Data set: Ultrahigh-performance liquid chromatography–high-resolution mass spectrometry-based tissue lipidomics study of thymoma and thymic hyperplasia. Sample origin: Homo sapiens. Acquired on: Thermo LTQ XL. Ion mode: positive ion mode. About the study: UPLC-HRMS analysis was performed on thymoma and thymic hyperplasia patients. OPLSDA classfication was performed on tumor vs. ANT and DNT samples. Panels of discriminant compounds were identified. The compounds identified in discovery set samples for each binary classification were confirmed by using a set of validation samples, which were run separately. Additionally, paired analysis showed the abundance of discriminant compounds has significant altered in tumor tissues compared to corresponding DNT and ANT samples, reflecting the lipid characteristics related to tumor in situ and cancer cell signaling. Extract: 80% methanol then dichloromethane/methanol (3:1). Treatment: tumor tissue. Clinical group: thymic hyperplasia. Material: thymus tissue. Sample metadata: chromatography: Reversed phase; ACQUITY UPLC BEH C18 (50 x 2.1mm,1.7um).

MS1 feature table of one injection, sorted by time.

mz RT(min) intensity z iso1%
118.086 0.10 7.5e4 - -
111.091 0.14 7.0e4 - -
196.816 0.20 4.3e3 - -
111.091 0.24 6.9e4 - -
145.169 0.24 6.0e4 - -
132.101 0.26 6.8e4 - -
132.101 0.40 6.6e4 - -
145.169 0.42 5.9e4 - -
116.143 0.42 3.7e4 - -
196.809 0.44 4.8e3 - -
258.110 0.49 2.8e4 - -
506.681 0.49 8.0e3 - -
400.166 0.49 5.4e3 - -
358.199 0.51 1.8e4 - -
120.101 0.51 1.5e4 - -
481.687 0.51 1.2e4 - -
564.356 0.51 1.2e4 - -
126.021 0.52 5.3e4 - -
476.304 0.52 5.1e4 - -
114.065 0.52 4.5e4 - -
172.094 0.52 3.5e4 - -
146.117 0.52 3.4e4 - -
122.081 0.52 3.3e4 - -
393.213 0.52 3.2e4 - -
430.918 0.52 3.0e4 - -
147.076 0.52 2.5e4 - -
437.239 0.52 2.3e4 - -
195.122 0.52 2.1e4 - -
141.113 0.52 2.1e4 - -
148.096 0.52 2.0e4 - -
345.271 0.52 1.8e4 - -
409.187 0.52 1.7e4 - -
352.895 0.52 1.5e4 - -
105.103 0.52 1.5e4 - -
129.102 0.52 1.2e4 - -
194.138 0.52 6.8e3 - -
246.205 0.52 6.7e3 - -
160.133 0.52 5.9e3 - -
393.207 0.54 5.3e4 1 17
139.050 0.54 3.7e4 - -
157.170 0.54 3.4e4 - -
437.233 0.54 3.1e4 - -
212.118 0.54 3.0e4 - -
453.206 0.54 2.2e4 - -
520.329 0.54 2.0e4 - -
481.258 0.54 2.0e4 - -
362.924 0.54 1.9e4 - -
176.936 0.54 1.8e4 - -
566.884 0.54 1.4e4 - -
155.054 0.54 1.1e4 - -
182.103 0.54 1.1e4 - -
148.003 0.54 1.0e4 - -
525.285 0.54 9.9e3 - -
378.898 0.54 7.8e3 - -
541.258 0.54 7.1e3 - -
433.287 0.54 6.9e3 - -
256.175 0.55 7.5e4 - -
310.912 0.55 7.4e4 - -
266.172 0.55 6.2e4 - -
365.155 0.55 6.1e4 - -
446.885 0.55 6.1e4 - -
173.078 0.55 5.2e4 - -
321.130 0.55 4.9e4 - -
409.181 0.55 4.9e4 - -
331.273 0.55 4.7e4 1 25
279.203 0.55 4.6e4 - -
541.210 0.55 4.0e4 1 28
277.104 0.55 3.6e4 - -
252.157 0.55 3.2e4 - -
289.248 0.55 2.4e4 - -
287.243 0.55 2.3e4 - -
175.001 0.55 2.1e4 - -
587.197 0.55 2.0e4 - -
239.148 0.55 2.0e4 - -
226.951 0.55 1.8e4 - -
172.133 0.55 1.8e4 - -
326.886 0.55 1.7e4 - -
350.288 0.55 1.6e4 - -
462.858 0.55 1.6e4 - -
582.858 0.55 1.5e4 - -
453.213 0.55 1.4e4 - -
497.232 0.55 1.3e4 - -
229.191 0.55 1.3e4 - -
240.180 0.55 1.1e4 - -
212.164 0.55 1.0e4 - -
232.153 0.55 9.5e3 - -
284.206 0.55 7.7e3 - -
190.829 0.55 7.4e3 - -
598.836 0.55 4.7e3 - -
516.328 0.57 7.4e4 1 28
236.162 0.57 6.9e4 - -
188.175 0.57 5.0e4 - -
230.175 0.57 4.6e4 - -
190.911 0.57 4.0e4 - -
196.816 0.57 3.0e4 - -
158.117 0.57 2.5e4 - -
252.136 0.57 2.3e4 - -
331.208 0.57 1.8e4 - -
282.146 0.57 1.7e4 - -
234.206 0.57 1.6e4 - -
